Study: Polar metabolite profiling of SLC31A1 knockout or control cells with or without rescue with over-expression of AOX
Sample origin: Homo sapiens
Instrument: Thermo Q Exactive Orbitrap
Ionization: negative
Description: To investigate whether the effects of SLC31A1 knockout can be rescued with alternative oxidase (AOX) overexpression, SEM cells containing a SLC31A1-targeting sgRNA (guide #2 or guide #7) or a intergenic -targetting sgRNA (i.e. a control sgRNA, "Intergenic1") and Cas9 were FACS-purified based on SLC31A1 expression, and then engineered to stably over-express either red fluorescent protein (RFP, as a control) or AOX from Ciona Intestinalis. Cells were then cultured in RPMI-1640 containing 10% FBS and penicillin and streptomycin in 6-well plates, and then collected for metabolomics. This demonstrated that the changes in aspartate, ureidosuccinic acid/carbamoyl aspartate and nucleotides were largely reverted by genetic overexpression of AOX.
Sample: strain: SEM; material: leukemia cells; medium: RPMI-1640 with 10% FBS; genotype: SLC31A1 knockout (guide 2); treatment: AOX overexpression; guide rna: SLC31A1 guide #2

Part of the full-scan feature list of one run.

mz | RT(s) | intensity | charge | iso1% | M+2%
322.079 | 549 | 1.8e5 | - | - | -
522.013 | 549 | 1.6e5 | - | - | -
506.086 | 549 | 1.2e5 | - | - | -
431.095 | 549 | 1.2e5 | - | - | -
379.033 | 549 | 1.2e5 | - | - | -
589.103 | 549 | 1.1e5 | - | - | -
80.965 | 550 | 1.2e6 | - | - | -
291.036 | 550 | 5.2e5 | 1 | 5 | -
396.999 | 550 | 4.5e5 | - | - | -
395.065 | 550 | 4.2e5 | - | - | -
489.069 | 550 | 4.1e5 | - | - | -
259.046 | 550 | 3.7e5 | - | - | -
324.066 | 550 | 3.4e5 | - | - | -
211.002 | 550 | 2.9e5 | - | - | -
193.008 | 550 | 2.7e5 | - | - | -
307.068 | 550 | 2.5e5 | - | - | -
231.051 | 550 | 2.5e5 | - | - | -
93.035 | 550 | 2.4e5 | - | - | -
523.075 | 550 | 1.9e5 | 1 | 19 | -
481.083 | 550 | 1.7e5 | 1 | 15 | -
302.052 | 550 | 1.6e5 | - | - | -
508.083 | 550 | 1.1e5 | - | - | -
329.052 | 550 | 1.1e5 | - | - | -
274.000 | 550 | 1.1e5 | - | - | -
378.074 | 550 | 1.1e5 | - | - | -
303.054 | 550 | 1.0e5 | - | - | -
310.078 | 550 | 1.0e5 | - | - | -
280.984 | 550 | 9.9e4 | - | - | -
369.057 | 551 | 3.9e5 | - | - | -
461.075 | 552 | 1.3e6 | - | - | -
292.068 | 552 | 5.9e5 | - | - | -
287.041 | 552 | 5.1e5 | - | - | -
130.015 | 552 | 3.3e5 | - | - | -
98.967 | 552 | 3.3e5 | - | - | -
177.004 | 552 | 3.1e5 | - | - | -
291.072 | 552 | 2.6e5 | - | - | -
210.034 | 552 | 2.5e5 | - | - | -
322.051 | 552 | 2.4e5 | - | - | -
279.061 | 552 | 2.3e5 | - | - | -
223.046 | 552 | 2.3e5 | - | - | -
349.079 | 552 | 1.9e5 | - | - | -
353.009 | 552 | 1.6e5 | - | - | -
433.062 | 552 | 1.6e5 | - | - | -
499.094 | 552 | 1.5e5 | - | - | -
433.082 | 552 | 1.5e5 | - | - | -
327.034 | 552 | 1.4e5 | - | - | -
237.062 | 552 | 1.3e5 | - | - | -
373.078 | 552 | 1.2e5 | - | - | -
442.093 | 552 | 1.2e5 | - | - | -
465.091 | 552 | 1.1e5 | - | - | -
365.074 | 552 | 1.1e5 | - | - | -
408.115 | 552 | 1.0e5 | - | - | -
408.060 | 553 | 2.5e5 | - | - | -
392.053 | 553 | 2.3e5 | - | - | -
283.265 | 553 | 2.1e5 | - | - | -
118.030 | 553 | 1.6e5 | - | - | -
231.062 | 553 | 1.4e5 | - | - | -
389.035 | 553 | 1.2e5 | - | - | -
125.995 | 553 | 1.1e5 | - | - | -
294.055 | 553 | 1.0e5 | - | - | -
338.045 | 553 | 9.9e4 | - | - | -
450.081 | 553 | 8.1e4 | - | - | -
396.068 | 553 | 7.4e4 | - | - | -
393.049 | 555 | 1.1e6 | - | - | -
221.030 | 555 | 6.8e5 | - | - | -
361.023 | 555 | 5.8e5 | - | - | -
295.068 | 555 | 4.9e5 | 1 | 16 | -
201.021 | 555 | 4.1e5 | - | - | -
187.025 | 555 | 3.8e5 | - | - | -
331.032 | 555 | 3.3e5 | 1 | 8 | -
349.042 | 555 | 3.0e5 | - | - | -
460.079 | 555 | 3.0e5 | - | - | -
319.049 | 555 | 2.6e5 | - | - | -
136.040 | 555 | 2.3e5 | - | - | -
317.033 | 555 | 2.2e5 | - | - | -
254.991 | 555 | 2.1e5 | - | - | -
116.983 | 555 | 2.1e5 | - | - | -
174.991 | 555 | 1.9e5 | - | - | -
361.078 | 555 | 1.8e5 | 1 | 10 | -
233.030 | 555 | 1.7e5 | - | - | -
468.101 | 555 | 1.5e5 | - | - | -
497.078 | 555 | 1.4e5 | - | - | -
427.053 | 555 | 1.3e5 | - | - | -
360.026 | 555 | 1.3e5 | - | - | -
258.985 | 555 | 1.1e5 | - | - | -
317.052 | 555 | 1.0e5 | - | - | -
402.049 | 555 | 9.5e4 | - | - | -
447.059 | 555 | 8.9e4 | - | - | -
575.110 | 555 | 8.6e4 | - | - | -
493.065 | 555 | 8.5e4 | - | - | -
519.062 | 555 | 8.3e4 | - | - | -
426.098 | 555 | 8.2e4 | - | - | -
293.071 | 555 | 7.8e4 | - | - | -
251.041 | 556 | 5.0e5 | - | - | -
175.041 | 556 | 4.4e5 | - | - | -
122.025 | 556 | 4.1e5 | - | - | -
199.025 | 556 | 3.9e5 | - | - | -
145.051 | 556 | 2.4e5 | - | - | -
129.056 | 556 | 1.9e5 | - | - | -
175.315 | 556 | 1.7e5 | - | - | -
394.065 | 556 | 1.7e5 | - | - | -
246.023 | 556 | 1.5e5 | - | - | -
241.036 | 556 | 1.2e5 | - | - | -
246.034 | 556 | 1.2e5 | - | - | -
280.983 | 556 | 1.0e5 | - | - | -
325.067 | 556 | 8.6e4 | - | - | -
279.036 | 556 | 8.5e4 | - | - | -
264.160 | 556 | 8.3e4 | - | - | -
371.064 | 556 | 7.4e4 | - | - | -
372.033 | 556 | 7.3e4 | - | - | -
383.066 | 556 | 7.0e4 | - | - | -
237.062 | 557 | 9.6e4 | - | - | -
121.030 | 558 | 7.0e5 | - | - | -
337.042 | 558 | 5.0e5 | - | - | -
392.092 | 558 | 4.4e5 | - | - | -
88.004 | 558 | 4.2e5 | - | - | -
405.068 | 558 | 3.2e5 | - | - | -
248.973 | 558 | 2.0e5 | - | - | -
411.105 | 558 | 2.0e5 | - | - | -
177.041 | 558 | 1.8e5 | - | - | -
170.009 | 558 | 1.6e5 | - | - | -
593.119 | 558 | 1.4e5 | - | - | -
515.089 | 558 | 1.4e5 | - | - | -
232.046 | 558 | 1.3e5 | - | - | -
417.067 | 558 | 1.2e5 | - | - | -
508.084 | 558 | 1.2e5 | - | - | -
362.994 | 558 | 1.2e5 | - | - | -
682.133 | 558 | 9.6e4 | - | - | -
591.103 | 558 | 9.1e4 | - | - | -
273.073 | 558 | 8.2e4 | - | - | -
367.090 | 559 | 1.3e5 | - | - | -
293.052 | 559 | 5.4e5 | - | - | -
153.019 | 559 | 2.6e5 | - | - | -
123.009 | 559 | 2.4e5 | - | - | -
345.084 | 559 | 1.6e5 | 1 | 8 | -
262.057 | 559 | 1.5e5 | - | - | -
86.025 | 559 | 1.4e5 | - | - | -
370.060 | 559 | 8.1e4 | - | - | -
141.020 | 561 | 3.4e5 | - | - | -
344.061 | 561 | 2.7e5 | - | - | -
278.999 | 561 | 2.2e5 | - | - | -
160.025 | 561 | 2.1e5 | - | - | -
265.020 | 561 | 2.0e5 | - | - | -
319.080 | 561 | 1.9e5 | - | - | -
451.091 | 561 | 1.7e5 | - | - | -
387.067 | 561 | 1.7e5 | - | - | -
84.009 | 561 | 1.6e5 | - | - | -
159.030 | 561 | 1.4e5 | - | - | -
279.073 | 561 | 1.2e5 | - | - | -
427.075 | 561 | 1.2e5 | - | - | -
369.003 | 561 | 1.2e5 | - | - | -
118.999 | 561 | 1.2e5 | - | - | -
125.002 | 561 | 1.1e5 | - | - | -
226.036 | 561 | 1.0e5 | - | - | -
243.063 | 561 | 7.2e4 | - | - | -
459.059 | 561 | 7.0e4 | - | - | -
278.003 | 561 | 6.9e4 | - | - | -
139.023 | 562 | 3.6e5 | - | - | -
104.035 | 562 | 3.4e5 | - | - | -
366.069 | 562 | 2.5e5 | - | - | -
377.073 | 562 | 2.4e5 | - | - | -
171.030 | 562 | 2.4e5 | - | - | -
153.031 | 562 | 1.8e5 | - | - | -
289.057 | 562 | 1.7e5 | - | - | -
256.236 | 562 | 1.5e5 | - | - | -
110.991 | 562 | 1.4e5 | - | - | -
392.065 | 562 | 1.3e5 | - | - | -
229.959 | 562 | 1.1e5 | - | - | -
114.028 | 562 | 9.5e4 | - | - | -
478.073 | 562 | 8.7e4 | - | - | -
620.105 | 562 | 8.5e4 | - | - | -
537.111 | 562 | 7.3e4 | - | - | -
421.101 | 562 | 6.9e4 | - | - | -
218.031 | 564 | 1.1e6 | - | - | -
152.060 | 564 | 9.9e5 | - | - | -
102.056 | 564 | 9.8e5 | - | - | -
426.956 | 564 | 7.1e5 | 1 | 18 | 11
130.051 | 564 | 3.7e5 | - | - | -
321.083 | 564 | 2.1e5 | - | - | -
114.020 | 564 | 2.0e5 | - | - | -
142.015 | 564 | 1.9e5 | - | - | -
147.043 | 564 | 1.9e5 | - | - | -
102.020 | 564 | 1.9e5 | - | - | -
166.015 | 564 | 1.7e5 | - | - | -
126.020 | 564 | 1.6e5 | - | - | -
479.085 | 564 | 1.4e5 | - | - | -
136.994 | 564 | 1.4e5 | - | - | -
108.042 | 564 | 1.3e5 | - | - | -
410.028 | 564 | 9.5e4 | - | - | -
124.040 | 564 | 9.5e4 | - | - | -
344.979 | 564 | 9.2e4 | - | - | -
488.074 | 564 | 8.5e4 | - | - | -
348.047 | 564 | 8.5e4 | - | - | -
319.068 | 564 | 8.1e4 | - | - | -
381.983 | 564 | 7.3e4 | - | - | -
401.074 | 564 | 7.1e4 | - | - | -
279.036 | 564 | 7.0e4 | - | - | -
294.084 | 564 | 6.9e4 | - | - | -
618.103 | 564 | 6.9e4 | - | - | -
447.060 | 564 | 6.8e4 | - | - | -
74.025 | 565 | 7.0e5 | - | - | -
213.982 | 565 | 5.5e5 | - | - | -
168.028 | 565 | 4.5e5 | - | - | -
363.058 | 565 | 3.6e5 | 1 | 16 | -
229.036 | 565 | 3.1e5 | - | - | -
203.020 | 565 | 2.9e5 | - | - | -
273.025 | 565 | 2.9e5 | - | - | -
183.030 | 565 | 2.3e5 | - | - | -
505.064 | 565 | 1.9e5 | - | - | -
535.027 | 565 | 1.7e5 | 1 | 12 | 9
164.028 | 565 | 1.6e5 | - | - | -
155.035 | 565 | 1.3e5 | - | - | -
475.067 | 565 | 1.3e5 | - | - | -
207.051 | 565 | 1.3e5 | - | - | -
109.041 | 565 | 1.2e5 | - | - | -
315.082 | 565 | 1.1e5 | - | - | -
262.066 | 565 | 1.1e5 | - | - | -
387.058 | 565 | 1.0e5 | - | - | -
382.064 | 565 | 1.0e5 | - | - | -
140.035 | 565 | 9.6e4 | - | - | -
82.030 | 565 | 9.1e4 | - | - | -
113.991 | 565 | 8.7e4 | - | - | -
230.986 | 565 | 7.9e4 | - | - | -
273.093 | 565 | 7.7e4 | - | - | -
390.081 | 566 | 1.9e5 | - | - | -
257.982 | 567 | 1.2e6 | 1 | 11 | 13
534.123 | 567 | 5.6e5 | 1 | 22 | -
146.040 | 567 | 3.4e5 | - | - | -
201.982 | 567 | 2.2e5 | - | - | -
96.009 | 567 | 2.1e5 | - | - | -
115.040 | 567 | 1.9e5 | - | - | -
208.986 | 567 | 1.7e5 | - | - | -
570.999 | 567 | 1.7e5 | - | - | -
88.040 | 567 | 1.4e5 | - | - | -
112.004 | 567 | 1.3e5 | - | - | -
123.056 | 567 | 1.2e5 | - | - | -
143.035 | 567 | 1.1e5 | - | - | -
276.073 | 567 | 1.0e5 | - | - | -
313.078 | 567 | 9.6e4 | - | - | -
397.099 | 568 | 1.0e5 | - | - | -
123.999 | 568 | 1.5e6 | - | - | -
214.049 | 568 | 1.5e6 | - | - | -
127.999 | 568 | 5.2e5 | - | - | -
88.988 | 568 | 4.2e5 | - | - | -
201.041 | 568 | 3.2e5 | - | - | -
358.092 | 568 | 1.6e5 | - | - | -
350.074 | 568 | 1.6e5 | - | - | -
185.969 | 568 | 1.5e5 | - | - | -
150.002 | 568 | 1.3e5 | - | - | -
505.144 | 568 | 1.1e5 | - | - | -
125.995 | 568 | 1.0e5 | - | - | -
142.051 | 568 | 1.0e5 | - | - | -
223.046 | 568 | 1.0e5 | - | - | -
402.105 | 568 | 9.9e4 | - | - | -
415.052 | 568 | 7.8e4 | - | - | -
242.176 | 568 | 7.5e4 | - | - | -
421.100 | 568 | 7.2e4 | - | - | -
227.961 | 569 | 1.1e5 | - | - | -
154.028 | 569 | 2.8e5 | - | - | -
261.073 | 569 | 2.5e5 | - | - | -
329.113 | 569 | 2.1e5 | - | - | -
401.017 | 569 | 1.8e5 | 1 | 23 | -
161.036 | 569 | 1.3e5 | - | - | -
568.131 | 569 | 1.2e5 | 1 | 17 | -
255.015 | 569 | 9.0e4 | - | - | -
465.069 | 569 | 6.8e4 | - | - | -
168.043 | 571 | 1.4e6 | - | - | -
205.036 | 571 | 3.8e5 | - | - | -
174.964 | 571 | 3.2e5 | - | - | -
167.035 | 571 | 1.5e5 | - | - | -
156.001 | 571 | 1.5e5 | - | - | -
220.033 | 571 | 1.4e5 | - | - | -
164.989 | 571 | 1.2e5 | - | - | -
550.118 | 572 | 4.4e5 | 1 | 23 | -
225.065 | 572 | 3.6e5 | - | - | -
218.036 | 572 | 2.6e5 | - | - | -
95.962 | 572 | 2.1e5 | - | - | -
153.990 | 572 | 1.6e5 | - | - | -
228.065 | 572 | 1.5e5 | - | - | -
154.994 | 572 | 1.3e5 | - | - | -
733.187 | 572 | 1.3e5 | - | - | -
118.051 | 572 | 1.2e5 | - | - | -
200.986 | 572 | 1.1e5 | - | - | -
293.176 | 572 | 1.0e5 | - | - | -
223.028 | 572 | 9.3e4 | - | - | -
181.014 | 572 | 8.5e4 | - | - | -
330.097 | 572 | 7.7e4 | - | - | -
280.036 | 574 | 1.8e5 | - | - | -
688.125 | 574 | 9.9e4 | - | - | -
374.087 | 574 | 7.9e5 | - | - | -
122.985 | 574 | 3.9e5 | - | - | -
152.012 | 574 | 2.9e5 | - | - | -
135.056 | 574 | 2.8e5 | - | - | -
199.991 | 574 | 2.1e5 | - | - | -
242.080 | 574 | 1.8e5 | - | - | -
118.999 | 574 | 1.7e5 | - | - | -
157.087 | 574 | 1.6e5 | - | - | -
283.067 | 574 | 1.4e5 | - | - | -
86.025 | 574 | 1.4e5 | - | - | -
476.073 | 574 | 9.8e4 | - | - | -
185.082 | 574 | 9.7e4 | - | - | -
154.048 | 574 | 9.0e4 | - | - | -
427.126 | 574 | 7.5e4 | - | - | -
169.008 | 574 | 7.2e4 | - | - | -
503.117 | 575 | 7.1e4 | - | - | -
132.030 | 575 | 8.7e5 | - | - | -
137.041 | 575 | 8.5e5 | - | - | -
76.012 | 575 | 3.5e5 | - | - | -
72.993 | 575 | 2.9e5 | - | - | -
146.025 | 575 | 1.3e5 | - | - | -
749.185 | 575 | 1.3e5 | - | - | -
286.051 | 575 | 8.5e4 | - | - | -
686.126 | 577 | 6.2e5 | 1 | 27 | -
433.083 | 577 | 1.9e5 | 1 | 28 | -
689.129 | 577 | 9.6e4 | - | - | -
439.111 | 577 | 8.3e4 | - | - | -
247.094 | 577 | 7.9e4 | - | - | -
319.031 | 577 | 1.2e6 | 1 | 13 | -
307.065 | 577 | 9.4e5 | 1 | 10 | 6
267.072 | 577 | 6.9e5 | - | - | -
249.062 | 577 | 4.9e5 | 1 | 14 | -
566.115 | 577 | 4.5e5 | 1 | 25 | -
433.080 | 577 | 3.3e5 | 1 | 16 | -
393.068 | 577 | 3.0e5 | - | - | -
477.070 | 577 | 2.7e5 | - | - | -
153.990 | 577 | 2.6e5 | - | - | -
175.019 | 577 | 2.5e5 | - | - | -
405.086 | 577 | 2.1e5 | - | - | -
197.977 | 577 | 2.1e5 | - | - | -
213.002 | 577 | 1.8e5 | - | - | -
300.050 | 577 | 1.2e5 | - | - | -
75.006 | 577 | 1.2e5 | - | - | -
84.009 | 577 | 1.1e5 | - | - | -
153.946 | 577 | 9.6e4 | - | - | -
375.090 | 577 | 9.4e4 | - | - | -
432.083 | 577 | 8.8e4 | - | - | -
390.104 | 577 | 8.4e4 | - | - | -
288.918 | 577 | 7.4e4 | - | - | -
588.097 | 577 | 7.3e4 | - | - | -
494.084 | 577 | 7.3e4 | - | - | -
226.049 | 577 | 7.2e4 | - | - | -
331.049 | 578 | 2.7e5 | - | - | -
306.066 | 578 | 1.2e5 | - | - | -
125.002 | 578 | 1.0e5 | - | - | -
226.084 | 578 | 7.8e4 | - | - | -
297.083 | 578 | 7.2e4 | - | - | -
431.078 | 580 | 1.4e5 | - | - | -
291.084 | 580 | 5.1e5 | 1 | 14 | -
487.094 | 580 | 2.5e5 | - | - | -
189.041 | 580 | 1.9e5 | - | - | -
508.056 | 580 | 1.6e5 | - | - | -
469.084 | 580 | 1.5e5 | - | - | -
525.037 | 580 | 1.4e5 | - | - | -
161.046 | 580 | 1.1e5 | - | - | -
114.056 | 580 | 1.0e5 | - | - | -
353.054 | 580 | 9.5e4 | - | - | -
371.047 | 580 | 8.8e4 | - | - | -
154.088 | 580 | 8.5e4 | - | - | -
338.074 | 580 | 8.5e4 | - | - | -
125.995 | 580 | 8.4e4 | - | - | -
159.066 | 580 | 8.1e4 | - | - | -
350.976 | 580 | 8.1e4 | - | - | -
353.073 | 581 | 1.6e5 | - | - | -
251.024 | 581 | 3.4e5 | - | - | -
147.022 | 581 | 1.7e5 | - | - | -
529.085 | 581 | 1.6e5 | - | - | -
675.074 | 581 | 1.4e5 | 1 | 35 | -
175.087 | 581 | 1.0e5 | - | - | -
157.051 | 581 | 8.6e4 | - | - | -
156.030 | 581 | 8.5e4 | - | - | -
412.064 | 581 | 8.3e4 | - | - | -
429.090 | 581 | 7.3e4 | - | - | -
193.036 | 583 | 1.0e6 | - | - | -
546.100 | 583 | 1.3e5 | 1 | 27 | -
154.048 | 583 | 9.0e4 | - | - | -
354.074 | 583 | 8.9e4 | - | - | -
101.061 | 583 | 8.0e4 | - | - | -
584.125 | 584 | 3.8e5 | 1 | 32 | 15
129.014 | 584 | 2.2e5 | - | - | -
143.035 | 584 | 1.2e5 | - | - | -
147.019 | 584 | 1.2e5 | - | - | -
312.086 | 584 | 8.4e4 | - | - | -
539.126 | 584 | 7.2e4 | - | - | -
371.064 | 584 | 6.9e4 | - | - | -
359.063 | 585 | 3.3e5 | 1 | 24 | -
363.034 | 586 | 1.5e6 | 1 | 11 | -
381.046 | 586 | 1.1e6 | 1 | 12 | -
219.051 | 586 | 6.6e5 | - | - | -
395.084 | 586 | 2.9e5 | - | - | -
495.080 | 586 | 2.9e5 | - | - | -
221.030 | 586 | 2.6e5 | - | - | -
274.057 | 586 | 2.6e5 | - | - | -
602.136 | 586 | 2.3e5 | 1 | 30 | -
523.074 | 586 | 1.9e5 | 1 | 13 | -
337.078 | 586 | 1.9e5 | - | - | -
433.063 | 586 | 1.3e5 | - | - | -
380.052 | 586 | 1.1e5 | - | - | -
446.075 | 586 | 1.1e5 | - | - | -
413.058 | 586 | 1.1e5 | - | - | -
511.074 | 586 | 1.0e5 | - | - | -
